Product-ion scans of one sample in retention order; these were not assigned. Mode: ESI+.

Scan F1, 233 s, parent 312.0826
-----
92.049   14%
108.044   46%
141.052   4%
154.061   13%
155.068   9%
156.011   34%
156.076   100%
157.079   10%
173.058   8%
218.024   9%
230.084   4%
245.102   6%
-----

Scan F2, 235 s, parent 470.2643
-----
123.043   5%
126.092   5%
166.087   11%
167.087   4%
178.087   10%
180.102   5%
181.081   5%
209.078   5%
267.122   8%
269.128   4%
272.162   4%
277.089   5%
279.155   4%
295.105   3%
303.167   4%
344.173   5%
345.182   100%
346.182   25%
470.264   66%
-----

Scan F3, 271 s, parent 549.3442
-----
299.175   41%
300.183   100%
301.186   21%
424.261   13%
425.267   16%
426.271   5%
549.345   25%
-----

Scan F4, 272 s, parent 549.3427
-----
97.068   3%
137.057   4%
197.080   5%
198.082   3%
299.178   50%
300.183   100%
301.188   21%
302.187   5%
424.255   11%
425.268   16%
426.273   11%
427.273   4%
547.307   3%
549.345   27%
-----

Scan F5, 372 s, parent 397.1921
-----
123.082   36%
157.017   24%
197.076   48%
207.100   74%
209.078   100%
221.117   29%
395.208   23%
-----

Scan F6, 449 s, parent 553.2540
-----
123.042   6%
123.081   4%
137.059   4%
197.078   4%
251.126   5%
454.238   3%
478.236   13%
479.236   6%
481.262   4%
509.249   6%
510.251   3%
523.273   4%
525.257   5%
535.259   3%
536.234   5%
551.266   100%
553.252   34%
-----

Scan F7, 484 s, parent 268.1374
-----
98.985   9%
181.084   9%
184.097   7%
194.085   9%
195.092   45%
196.098   12%
197.107   19%
201.088   9%
202.100   65%
203.107   38%
204.114   11%
209.107   68%
210.112   10%
211.119   10%
216.100   25%
217.106   13%
217.122   18%
223.105   21%
224.110   21%
230.111   12%
238.127   100%
239.134   16%
-----

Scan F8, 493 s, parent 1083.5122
-----
535.270   100%
536.273   32%
537.284   14%
538.289   3%
-----

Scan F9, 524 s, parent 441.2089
-----
121.062   27%
123.042   100%
137.057   43%
165.052   24%
177.088   28%
179.070   36%
179.104   22%
181.082   46%
183.062   25%
193.084   46%
195.100   26%
197.077   47%
209.078   63%
223.094   33%
235.128   27%
237.109   82%
251.124   27%
255.120   45%
267.119   35%
283.113   25%
311.147   27%
439.227   38%
-----

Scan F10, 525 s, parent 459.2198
-----
121.062   17%
123.041   100%
137.057   62%
138.066   17%
165.052   21%
179.068   23%
179.106   16%
181.083   50%
183.062   54%
193.084   17%
195.097   25%
197.078   62%
209.079   29%
223.095   20%
237.111   25%
253.108   15%
253.141   18%
255.122   44%
269.135   41%
329.156   32%
457.237   15%
459.221   20%
-----

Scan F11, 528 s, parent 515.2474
-----
121.063   18%
123.042   100%
137.056   37%
179.068   31%
181.086   40%
183.064   22%
193.084   25%
195.100   32%
197.078   51%
207.098   17%
209.078   21%
221.113   17%
223.095   23%
237.110   71%
249.111   21%
251.124   26%
255.120   38%
267.120   19%
271.112   21%
295.152   26%
311.143   21%
325.161   24%
-----

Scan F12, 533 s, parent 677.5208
-----
123.041   14%
137.058   9%
179.069   7%
179.105   6%
181.083   13%
195.097   6%
197.077   8%
209.076   10%
223.095   9%
237.108   6%
255.120   12%
262.253   11%
280.261   10%
298.274   22%
329.155   10%
341.157   6%
369.187   9%
534.482   7%
536.504   100%
537.510   33%
675.481   8%
677.512   8%
-----

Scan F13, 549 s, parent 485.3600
-----
123.042   17%
125.021   4%
137.057   10%
177.087   4%
179.104   3%
181.083   11%
193.083   4%
194.086   4%
195.101   5%
197.078   5%
207.100   5%
209.078   11%
223.094   4%
235.133   7%
237.111   13%
239.084   3%
239.125   4%
281.138   4%
295.150   6%
353.190   5%
483.256   6%
485.361   100%
-----

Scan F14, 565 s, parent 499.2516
-----
123.042   100%
137.057   21%
165.053   17%
177.087   18%
179.071   16%
179.105   20%
181.083   53%
193.083   21%
195.100   20%
197.076   39%
209.078   34%
223.092   17%
235.132   25%
237.111   62%
251.124   21%
253.103   19%
253.141   27%
255.120   37%
295.151   28%
311.147   21%
369.184   16%
497.277   17%
-----

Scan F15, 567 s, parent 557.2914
-----
123.041   100%
137.057   30%
177.089   27%
179.067   21%
181.083   62%
193.083   22%
195.099   40%
197.077   41%
209.079   36%
221.114   21%
223.095   29%
235.131   27%
237.111   43%
251.124   22%
253.140   21%
255.118   38%
267.121   25%
295.152   39%
311.144   27%
313.162   24%
353.196   21%
557.296   38%
-----

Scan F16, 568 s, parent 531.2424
-----
123.042   100%
123.082   20%
137.057   73%
153.053   15%
165.055   14%
179.067   13%
179.104   17%
181.083   47%
183.062   18%
193.083   25%
195.098   24%
197.077   42%
198.084   13%
209.080   17%
211.093   32%
237.109   31%
253.105   13%
255.119   58%
267.118   29%
271.113   17%
343.173   13%
529.424   19%
-----

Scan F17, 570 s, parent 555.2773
-----
123.042   100%
137.057   46%
177.087   21%
179.068   34%
179.105   22%
181.083   53%
193.085   21%
195.098   43%
197.079   31%
209.078   42%
221.113   19%
223.093   33%
235.132   33%
237.111   56%
251.122   24%
253.141   18%
255.120   29%
293.131   22%
295.151   42%
311.147   34%
553.296   27%
555.278   20%
-----

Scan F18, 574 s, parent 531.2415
-----
121.064   21%
123.041   100%
137.056   39%
165.054   19%
179.069   21%
181.083   63%
193.083   21%
195.100   24%
197.077   43%
209.079   25%
211.093   23%
237.108   23%
239.128   19%
251.125   22%
253.109   20%
255.120   29%
267.118   26%
269.134   19%
271.113   20%
329.159   21%
510.490   26%
529.419   30%
-----

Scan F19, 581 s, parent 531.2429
-----
97.064   18%
123.041   80%
137.057   46%
179.068   23%
181.082   54%
183.062   24%
193.082   35%
195.099   32%
197.078   56%
209.079   21%
211.092   38%
221.114   18%
223.095   18%
237.109   18%
239.093   19%
251.125   18%
255.120   39%
267.122   18%
269.137   20%
271.112   20%
529.343   16%
529.457   100%
-----

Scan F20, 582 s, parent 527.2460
-----
123.042   100%
137.058   25%
165.052   17%
179.066   22%
181.083   46%
193.082   21%
195.100   22%
197.079   45%
209.077   58%
221.114   20%
223.094   23%
235.130   18%
236.238   26%
237.108   31%
237.242   16%
264.266   19%
265.107   20%
267.120   42%
283.112   17%
295.150   17%
325.164   18%
525.296   24%
-----

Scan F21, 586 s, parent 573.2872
-----
123.042   100%
137.057   38%
181.083   35%
183.062   23%
193.084   16%
195.099   35%
197.079   33%
209.079   16%
211.096   18%
223.095   22%
237.110   37%
251.122   22%
255.118   36%
267.119   23%
295.150   28%
313.161   26%
327.174   14%
329.158   32%
571.297   21%
571.429   16%
571.470   24%
573.289   17%
-----

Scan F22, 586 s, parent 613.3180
-----
123.042   100%
137.057   39%
179.070   26%
181.083   56%
183.063   31%
195.099   30%
197.077   26%
209.077   24%
237.110   44%
251.124   34%
253.103   31%
255.120   39%
295.152   41%
309.165   23%
311.146   36%
313.161   29%
325.162   29%
329.156   42%
341.156   37%
369.189   28%
611.308   33%
613.318   32%
-----

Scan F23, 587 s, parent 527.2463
-----
123.043   100%
137.058   33%
163.072   24%
179.067   26%
181.085   80%
193.083   35%
197.077   28%
207.099   22%
209.079   72%
211.094   24%
223.093   31%
235.131   25%
236.238   26%
237.112   42%
251.125   24%
256.262   32%
267.119   40%
283.115   24%
295.149   25%
323.147   25%
510.490   58%
525.284   24%
-----

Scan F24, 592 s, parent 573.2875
-----
123.041   100%
137.057   46%
181.083   65%
183.064   22%
195.098   49%
197.078   46%
223.093   21%
237.109   40%
239.092   21%
251.126   26%
253.104   21%
253.141   23%
255.120   38%
264.268   28%
267.118   21%
282.280   50%
295.151   49%
311.145   27%
313.162   23%
329.156   44%
571.466   20%
573.291   36%
-----

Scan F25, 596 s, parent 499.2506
-----
121.061   23%
123.041   100%
137.057   43%
177.087   29%
179.066   26%
179.102   40%
181.083   78%
183.061   23%
193.083   27%
195.099   39%
197.078   38%
209.077   25%
223.093   43%
235.133   26%
237.112   70%
253.104   30%
255.121   54%
270.279   22%
295.152   43%
309.167   36%
480.478   47%
499.254   34%
-----

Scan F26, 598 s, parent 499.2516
-----
123.042   100%
137.058   42%
165.053   33%
177.090   25%
179.069   34%
181.083   47%
183.062   31%
195.098   35%
197.080   39%
209.078   30%
221.115   22%
223.093   51%
235.132   26%
237.110   69%
251.125   27%
255.121   37%
277.138   23%
295.151   49%
309.163   28%
497.234   25%
497.272   29%
499.246   23%
-----

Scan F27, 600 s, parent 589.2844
-----
123.041   100%
137.058   47%
181.083   66%
183.063   20%
193.083   18%
195.098   33%
197.079   57%
209.078   25%
211.095   30%
223.096   26%
237.110   30%
253.102   23%
255.121   48%
269.136   22%
295.155   30%
311.147   23%
313.162   19%
329.159   58%
343.170   18%
587.298   21%
587.460   35%
587.497   34%
-----

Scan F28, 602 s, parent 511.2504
-----
123.041   66%
137.057   45%
181.085   79%
193.083   23%
195.099   28%
197.078   27%
209.078   49%
211.093   23%
223.093   24%
237.108   51%
242.248   47%
249.113   24%
251.126   25%
252.268   38%
255.121   27%
264.272   25%
267.121   52%
270.281   68%
293.172   24%
295.149   23%
494.494   100%
495.499   40%
-----

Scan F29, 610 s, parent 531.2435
-----
123.041   100%
137.055   34%
179.067   31%
181.082   40%
193.084   27%
195.099   37%
197.079   54%
209.079   28%
211.094   42%
223.096   18%
237.110   27%
251.093   18%
251.121   26%
255.120   46%
262.251   18%
267.115   17%
271.114   19%
295.151   18%
403.191   23%
529.257   22%
529.426   20%
529.465   20%
-----

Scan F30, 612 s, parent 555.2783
-----
123.041   23%
137.056   14%
177.089   8%
181.083   20%
195.099   9%
197.078   10%
223.094   9%
237.110   13%
251.125   9%
252.268   28%
253.104   8%
264.268   100%
265.273   21%
267.121   9%
282.281   19%
284.294   8%
295.152   10%
311.144   8%
518.498   8%
536.502   8%
538.518   12%
552.637   8%
-----

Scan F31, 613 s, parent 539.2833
-----
123.041   59%
137.057   31%
181.083   48%
193.085   30%
195.099   36%
209.080   27%
221.113   19%
235.132   33%
237.108   31%
251.124   36%
252.266   35%
255.122   24%
262.253   100%
263.255   27%
264.268   52%
270.280   26%
282.278   19%
293.174   19%
295.153   33%
524.509   27%
537.271   19%
537.300   21%
-----

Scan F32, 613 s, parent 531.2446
-----
121.062   17%
123.041   100%
123.081   18%
137.057   61%
179.069   27%
181.083   52%
193.083   45%
195.097   44%
197.078   52%
207.099   16%
209.078   44%
211.094   19%
223.095   23%
237.113   19%
255.123   58%
267.120   42%
283.113   16%
311.146   18%
341.158   17%
529.267   21%
529.420   26%
529.457   25%
-----

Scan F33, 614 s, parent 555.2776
-----
123.042   77%
137.058   19%
177.088   23%
181.083   48%
193.084   24%
195.097   26%
197.077   31%
209.079   38%
221.115   24%
223.094   25%
235.130   24%
237.109   51%
251.126   17%
252.269   24%
255.120   27%
264.269   100%
265.269   40%
282.279   20%
295.152   23%
311.145   22%
312.254   18%
555.279   21%
-----

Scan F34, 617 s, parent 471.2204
-----
123.041   100%
137.057   31%
179.065   17%
179.106   19%
181.084   52%
183.062   23%
193.083   29%
195.097   20%
197.079   30%
207.098   28%
209.077   84%
210.080   20%
211.092   16%
223.095   44%
235.130   20%
237.109   26%
251.123   22%
255.122   29%
267.121   32%
281.135   28%
283.116   26%
469.243   25%
-----

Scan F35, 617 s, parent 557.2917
-----
123.042   100%
137.057   47%
179.068   27%
179.105   26%
181.084   90%
195.098   52%
197.078   41%
209.076   33%
211.092   23%
221.115   24%
223.095   29%
235.130   29%
237.107   44%
239.125   25%
251.125   36%
255.119   41%
264.270   71%
295.149   41%
311.145   25%
313.161   37%
538.516   30%
555.309   25%
-----

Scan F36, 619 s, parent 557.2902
-----
123.042   100%
137.057   38%
179.066   28%
179.104   27%
181.083   71%
195.100   39%
197.078   31%
207.099   22%
209.076   27%
223.095   28%
235.131   29%
237.109   49%
239.124   29%
253.139   25%
255.118   48%
264.268   39%
284.293   36%
295.150   26%
311.146   35%
313.161   34%
538.521   45%
557.293   32%
-----

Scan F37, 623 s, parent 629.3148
-----
123.041   100%
137.057   31%
181.084   59%
195.099   37%
197.079   50%
209.077   48%
211.094   23%
223.095   29%
235.130   29%
237.108   36%
251.127   23%
255.120   53%
295.153   29%
311.143   28%
313.162   31%
323.145   26%
325.162   35%
329.156   53%
341.157   36%
369.194   27%
627.322   23%
629.311   29%
-----

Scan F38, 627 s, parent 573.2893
-----
123.041   100%
137.057   58%
179.068   26%
181.084   83%
183.061   28%
195.098   49%
197.078   60%
209.078   30%
223.091   36%
237.110   53%
239.125   22%
251.125   24%
253.139   22%
255.121   61%
269.138   33%
295.152   41%
311.146   28%
313.159   26%
329.155   32%
571.276   27%
571.501   71%
573.294   34%
-----

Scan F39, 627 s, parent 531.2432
-----
123.041   100%
137.056   60%
179.068   32%
181.085   39%
183.058   20%
195.099   46%
197.077   55%
209.075   39%
211.092   36%
221.114   18%
223.093   21%
237.107   34%
251.124   25%
255.121   66%
267.119   26%
269.135   19%
271.113   29%
281.133   23%
325.165   18%
329.156   20%
529.267   26%
529.419   37%
-----

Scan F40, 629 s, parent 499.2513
-----
121.062   38%
123.041   93%
137.057   38%
165.054   26%
179.067   37%
179.104   34%
181.083   78%
183.062   34%
193.082   31%
195.099   40%
197.077   51%
209.079   34%
223.093   39%
235.130   31%
237.109   100%
251.124   31%
253.140   34%
255.120   69%
295.152   28%
309.165   27%
497.267   33%
499.256   29%
-----

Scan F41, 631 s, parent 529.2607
-----
121.062   20%
123.041   100%
137.056   38%
181.083   56%
183.061   21%
193.082   26%
197.078   48%
209.077   65%
211.094   25%
223.094   33%
235.132   21%
237.110   42%
242.248   20%
255.120   45%
267.122   27%
270.279   26%
283.114   28%
284.295   19%
295.154   29%
508.510   54%
509.514   28%
527.278   25%
-----

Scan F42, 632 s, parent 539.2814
-----
123.041   62%
137.057   30%
163.073   22%
179.105   21%
181.084   46%
193.084   26%
195.098   41%
209.078   35%
221.115   23%
223.094   33%
235.131   32%
237.110   47%
251.126   28%
252.268   22%
264.268   100%
279.158   19%
295.151   52%
520.504   36%
522.522   19%
537.269   24%
537.302   23%
539.279   21%
-----

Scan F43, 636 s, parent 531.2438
-----
121.062   28%
123.042   100%
137.057   55%
165.052   18%
179.067   15%
181.083   44%
183.063   36%
193.083   20%
195.097   28%
197.077   43%
209.078   42%
211.094   29%
223.093   26%
237.106   33%
251.128   31%
253.142   16%
255.120   36%
269.135   18%
271.118   15%
329.157   15%
529.272   20%
529.426   22%
-----

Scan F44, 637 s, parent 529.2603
-----
123.041   100%
137.058   39%
165.052   17%
179.068   25%
181.084   43%
193.085   22%
195.098   27%
197.078   46%
209.078   47%
211.095   31%
223.092   21%
235.131   16%
237.108   23%
239.089   14%
251.121   27%
253.106   19%
255.120   31%
267.119   28%
283.114   22%
325.161   20%
341.155   18%
527.250   19%
-----

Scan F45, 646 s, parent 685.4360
-----
123.042   4%
137.057   1%
181.083   2%
183.062   1%
193.083   1%
195.100   2%
197.078   2%
209.077   2%
211.092   1%
237.108   2%
253.106   1%
255.122   2%
293.137   1%
295.151   2%
311.147   1%
323.149   1%
329.156   2%
341.160   1%
369.190   2%
381.190   1%
385.183   1%
685.436   100%
-----

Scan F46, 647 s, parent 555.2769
-----
123.041   96%
137.056   40%
177.088   29%
179.068   33%
181.084   61%
193.083   32%
195.099   53%
197.079   45%
209.078   33%
211.094   35%
223.094   31%
235.128   29%
237.109   100%
251.124   40%
253.142   28%
255.119   44%
295.153   48%
309.166   28%
311.147   31%
325.162   33%
351.175   27%
553.295   41%
-----

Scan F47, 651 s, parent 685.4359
-----
123.042   1%
685.436   100%
-----

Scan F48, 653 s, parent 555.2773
-----
123.041   100%
137.057   29%
163.072   20%
179.069   34%
181.084   51%
183.064   22%
193.084   33%
195.098   45%
197.078   49%
209.078   33%
223.096   35%
235.129   24%
237.110   64%
251.126   25%
255.120   45%
267.122   23%
293.170   22%
295.152   33%
309.167   29%
351.177   21%
534.522   41%
553.292   31%
-----

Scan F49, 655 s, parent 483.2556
-----
121.062   29%
123.041   93%
137.056   32%
177.087   24%
181.083   59%
183.062   30%
193.082   28%
195.099   58%
209.077   51%
209.115   24%
221.115   23%
223.094   60%
235.131   41%
237.110   100%
251.126   38%
277.141   24%
293.134   35%
295.152   52%
351.178   24%
353.192   23%
481.244   44%
483.256   40%
-----

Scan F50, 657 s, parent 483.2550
-----
121.062   33%
123.041   100%
137.057   67%
163.071   35%
177.087   33%
179.068   53%
179.105   30%
181.084   61%
183.062   29%
193.083   54%
195.099   40%
209.078   58%
223.093   51%
235.130   40%
237.110   78%
251.125   38%
255.120   34%
295.150   66%
351.173   28%
353.193   29%
481.239   34%
483.255   53%
-----

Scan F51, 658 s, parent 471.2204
-----
121.062   20%
123.042   100%
137.056   20%
177.088   20%
179.069   21%
181.082   66%
183.061   25%
193.082   30%
195.100   23%
197.077   29%
207.099   29%
209.078   60%
221.113   22%
223.093   40%
237.110   33%
251.087   18%
255.119   22%
267.119   33%
281.131   26%
469.235   27%
469.316   30%
471.222   25%
-----

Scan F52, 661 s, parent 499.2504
-----
123.042   100%
137.058   56%
165.050   30%
177.089   32%
179.066   43%
181.081   91%
183.062   28%
193.082   39%
195.098   44%
197.078   37%
209.076   28%
221.114   26%
223.094   47%
235.132   43%
237.109   92%
251.125   39%
255.120   52%
267.121   27%
293.169   26%
295.151   40%
309.163   29%
311.146   28%
-----

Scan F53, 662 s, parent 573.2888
-----
123.041   100%
137.058   55%
151.071   18%
165.052   20%
179.104   20%
181.082   61%
193.083   26%
195.099   48%
197.078   51%
209.079   19%
221.116   20%
223.094   29%
237.108   48%
239.125   20%
251.125   23%
255.120   54%
295.151   36%
311.143   19%
325.159   17%
329.156   29%
571.304   28%
573.286   30%
-----

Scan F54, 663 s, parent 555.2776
-----
123.042   100%
137.057   40%
163.072   25%
181.084   50%
193.083   25%
195.098   47%
197.079   37%
209.080   25%
221.115   21%
223.094   20%
235.131   31%
237.109   48%
251.123   22%
253.105   23%
255.120   35%
267.120   19%
269.134   19%
293.136   19%
295.152   40%
536.542   22%
553.271   19%
553.294   22%
-----

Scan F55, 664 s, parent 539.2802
-----
123.041   36%
137.057   14%
177.089   14%
181.083   29%
193.086   17%
195.098   20%
223.093   19%
235.131   16%
237.108   28%
251.127   15%
253.103   14%
277.141   12%
281.294   15%
282.279   100%
283.283   19%
293.135   16%
295.152   17%
299.304   14%
351.179   15%
537.262   17%
537.301   14%
539.285   15%
-----

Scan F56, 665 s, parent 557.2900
-----
123.042   91%
137.057   51%
179.070   22%
181.083   100%
193.082   25%
195.100   44%
197.078   51%
209.078   45%
221.114   31%
223.093   33%
235.130   29%
237.110   76%
251.126   38%
253.142   22%
255.120   32%
269.137   25%
295.151   37%
297.131   23%
309.169   23%
325.165   24%
369.187   25%
555.308   25%
-----

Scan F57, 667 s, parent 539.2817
-----
123.041   13%
137.057   6%
163.074   5%
177.088   5%
179.066   7%
179.103   5%
181.083   13%
193.082   6%
195.100   7%
209.078   6%
223.095   6%
235.130   7%
237.108   10%
277.140   5%
281.296   11%
282.279   100%
283.282   15%
295.150   7%
299.305   17%
351.177   5%
537.265   6%
539.282   5%
-----

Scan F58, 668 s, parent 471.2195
-----
123.041   100%
137.057   34%
165.051   20%
179.101   19%
181.084   41%
193.082   30%
195.100   31%
197.077   38%
207.097   48%
209.079   67%
211.095   23%
223.094   30%
237.110   32%
237.143   17%
255.117   33%
267.122   29%
281.134   22%
283.112   17%
311.140   18%
325.160   18%
469.239   20%
469.281   28%
-----

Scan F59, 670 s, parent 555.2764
-----
123.041   100%
137.056   60%
163.074   27%
165.051   24%
179.068   35%
181.083   85%
193.084   38%
195.098   52%
197.078   45%
209.078   42%
211.094   29%
221.115   22%
223.094   39%
237.110   79%
239.123   22%
251.127   37%
255.119   32%
267.119   25%
295.153   48%
311.148   40%
553.297   44%
555.280   30%
-----

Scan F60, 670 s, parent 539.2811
-----
123.041   20%
137.057   10%
163.072   7%
177.089   9%
181.083   18%
193.084   8%
197.078   7%
209.078   8%
221.114   7%
223.096   8%
235.131   7%
237.109   17%
251.126   9%
277.144   6%
281.295   12%
282.280   100%
283.280   15%
295.151   10%
299.307   17%
353.193   7%
537.266   8%
539.279   11%
-----

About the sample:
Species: Ceratotherium simum simum
Acquired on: maXis
Preparation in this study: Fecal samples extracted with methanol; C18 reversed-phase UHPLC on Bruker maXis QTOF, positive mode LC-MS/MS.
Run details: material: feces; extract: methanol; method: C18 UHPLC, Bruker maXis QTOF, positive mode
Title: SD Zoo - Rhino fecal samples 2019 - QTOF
